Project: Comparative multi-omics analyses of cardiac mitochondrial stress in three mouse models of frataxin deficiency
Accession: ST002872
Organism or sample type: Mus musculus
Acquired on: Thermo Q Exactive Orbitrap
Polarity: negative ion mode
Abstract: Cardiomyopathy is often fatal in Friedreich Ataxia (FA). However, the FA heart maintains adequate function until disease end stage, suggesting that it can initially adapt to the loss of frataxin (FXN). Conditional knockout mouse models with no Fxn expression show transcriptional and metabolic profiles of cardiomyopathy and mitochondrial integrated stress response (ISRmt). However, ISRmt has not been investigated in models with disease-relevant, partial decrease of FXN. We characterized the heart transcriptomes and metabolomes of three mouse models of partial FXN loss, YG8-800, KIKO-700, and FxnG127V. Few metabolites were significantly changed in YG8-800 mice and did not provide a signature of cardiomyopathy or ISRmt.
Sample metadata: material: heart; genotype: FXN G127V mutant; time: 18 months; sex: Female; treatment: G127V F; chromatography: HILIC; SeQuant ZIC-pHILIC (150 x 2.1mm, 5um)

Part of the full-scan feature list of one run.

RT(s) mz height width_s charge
177 416.265 3.2e4 6 -
177 121.041 3.0e4 12 -
177 125.097 2.3e4 5 -
177 203.002 2.1e4 5 -
177 199.097 2.0e4 276 -
177 139.076 1.7e4 5 -
177 203.046 1.7e4 53 -
177 183.041 1.7e4 33 -
178 225.113 1.3e5 5 -
178 171.103 1.3e5 34 1
178 185.118 1.2e5 13 -
178 188.039 1.0e5 4 -
178 186.113 9.4e4 5 -
178 185.028 8.7e4 8 -
178 169.087 6.7e4 6 -
178 189.113 4.0e4 6 -
178 361.202 3.9e4 5 -
178 227.056 3.8e4 5 -
178 354.134 3.8e4 8 -
178 299.186 3.6e4 8 -
178 199.134 3.4e4 10 -
178 213.113 3.3e4 8 -
178 330.134 2.6e4 10 -
178 177.048 2.1e4 38 -
178 128.040 2.0e4 55 -
178 199.061 2.0e4 33 -
179 175.097 7.8e4 7 -
179 203.129 7.3e4 7 -
179 390.250 6.6e4 7 -
179 229.144 5.7e4 6 -
179 514.284 5.1e4 14 1
179 331.191 4.4e4 7 -
179 369.228 3.3e4 7 -
179 127.076 3.1e4 13 -
179 311.223 2.4e4 7 -
179 232.082 2.1e4 25 -
179 197.082 1.5e4 5 -
181 184.098 3.5e4 7 -
181 272.169 2.2e4 9 -
181 119.025 1.7e4 17 -
182 228.160 2.4e4 5 -
182 137.010 1.7e4 81 -
182 151.008 1.5e4 14 -
183 232.065 3.5e4 13 -
183 132.982 2.4e4 132 -
185 112.015 3.4e4 26 -
185 204.970 1.6e4 42 -
185 156.965 1.5e4 27 -
186 356.103 3.2e4 29 -
186 291.027 1.8e4 109 -
186 200.056 1.6e4 84 -
187 109.001 4.2e4 47 -
187 254.013 3.7e4 17 -
187 135.031 2.0e4 27 -
187 125.900 1.7e4 16 -
188 140.071 1.7e4 52 -
188 119.039 1.5e4 17 -
190 197.963 6.5e4 13 -
190 194.988 4.7e4 23 -
190 170.944 2.5e4 10 -
191 117.071 7.9e4 31 -
191 174.986 4.5e4 20 -
191 101.981 2.4e4 145 -
191 157.033 1.9e4 11 -
191 184.938 1.8e4 145 -
191 230.950 1.8e4 14 -
191 205.072 1.6e4 25 -
192 226.978 1.9e4 17 -
192 253.093 1.5e4 17 -
194 257.969 6.9e4 16 -
194 112.954 1.8e4 21 -
194 149.977 1.6e4 31 -
194 303.037 1.5e4 92 -
194 128.018 1.5e4 14 -
195 112.991 1.9e4 16 -
196 112.982 4.1e4 12 -
198 109.001 4.2e4 33 -
198 337.040 2.3e4 34 -
198 191.010 1.7e4 64 -
198 338.033 1.6e4 16 -
198 112.980 1.6e4 20 -
199 149.989 8.2e4 30 -
199 149.989 7.7e4 9 -
199 160.999 1.6e4 14 -
200 174.077 3.4e4 25 -
200 212.051 2.4e4 22 -
200 151.021 1.5e4 58 -
202 193.050 2.2e4 46 -
202 206.046 2.0e4 130 -
202 112.055 1.9e4 13 -
202 144.981 1.7e4 122 -
203 336.037 1.3e5 36 -
203 172.098 1.2e5 43 -
204 210.054 6.4e4 25 -
204 119.025 1.6e4 20 -
205 181.062 5.2e4 34 -
205 112.015 4.2e4 166 -
205 241.012 3.4e4 25 -
205 157.062 2.3e4 201 -
205 144.038 1.8e4 132 -
